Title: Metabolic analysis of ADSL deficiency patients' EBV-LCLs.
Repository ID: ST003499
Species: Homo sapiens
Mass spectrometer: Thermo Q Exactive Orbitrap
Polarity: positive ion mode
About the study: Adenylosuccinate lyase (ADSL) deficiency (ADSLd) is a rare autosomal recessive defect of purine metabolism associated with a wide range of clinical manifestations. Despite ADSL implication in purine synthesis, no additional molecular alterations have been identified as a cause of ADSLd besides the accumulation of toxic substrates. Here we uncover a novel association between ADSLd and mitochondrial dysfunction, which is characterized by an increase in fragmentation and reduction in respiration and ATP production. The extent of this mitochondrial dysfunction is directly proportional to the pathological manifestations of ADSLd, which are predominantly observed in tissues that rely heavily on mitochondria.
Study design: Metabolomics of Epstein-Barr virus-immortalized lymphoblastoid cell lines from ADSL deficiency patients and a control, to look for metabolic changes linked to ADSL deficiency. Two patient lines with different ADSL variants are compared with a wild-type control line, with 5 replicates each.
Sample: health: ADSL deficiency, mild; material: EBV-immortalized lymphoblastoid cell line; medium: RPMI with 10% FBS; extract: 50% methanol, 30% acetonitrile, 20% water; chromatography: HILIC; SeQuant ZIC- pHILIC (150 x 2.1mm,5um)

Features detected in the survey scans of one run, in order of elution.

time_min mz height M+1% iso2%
15.23 304.212 9.1e4 - -
15.30 228.084 1.3e5 - -
15.32 98.984 4.0e5 - -
15.34 183.102 1.3e5 - -
15.38 130.086 5.9e5 - -
15.38 358.200 9.6e4 - -
15.45 214.107 7.8e4 - -
15.47 98.984 4.0e5 - -
15.58 98.984 4.0e5 - -
15.66 139.050 1.2e5 - -
15.66 125.038 1.2e5 - -
15.66 827.754 9.7e4 - -
15.66 220.118 8.0e4 - -
15.68 160.181 2.0e5 - -
15.68 170.118 1.4e5 - -
15.68 252.163 1.2e5 - -
15.70 260.880 1.5e5 - -
15.72 98.984 4.0e5 - -
15.72 101.060 1.4e5 - -
15.74 242.914 9.4e4 - -
15.74 109.065 8.2e4 - -
15.77 827.923 2.4e5 - -
15.77 173.081 1.6e5 - -
15.77 157.108 8.6e4 - -
15.77 124.041 8.5e4 - -
15.77 70.065 7.9e4 - -
15.79 158.092 4.1e5 - -
15.79 219.083 1.2e5 - -
15.79 118.082 8.3e4 - -
15.79 154.044 8.2e4 - -
15.81 197.101 3.0e5 - -
15.81 349.231 1.4e5 - -
15.81 712.363 1.2e5 - -
15.81 610.183 9.1e4 - -
15.81 712.217 8.9e4 - -
15.83 130.098 4.3e5 - -
15.83 368.196 2.3e5 - -
15.83 175.132 1.7e5 - -
15.83 127.098 1.6e5 - -
15.83 175.184 1.2e5 - -
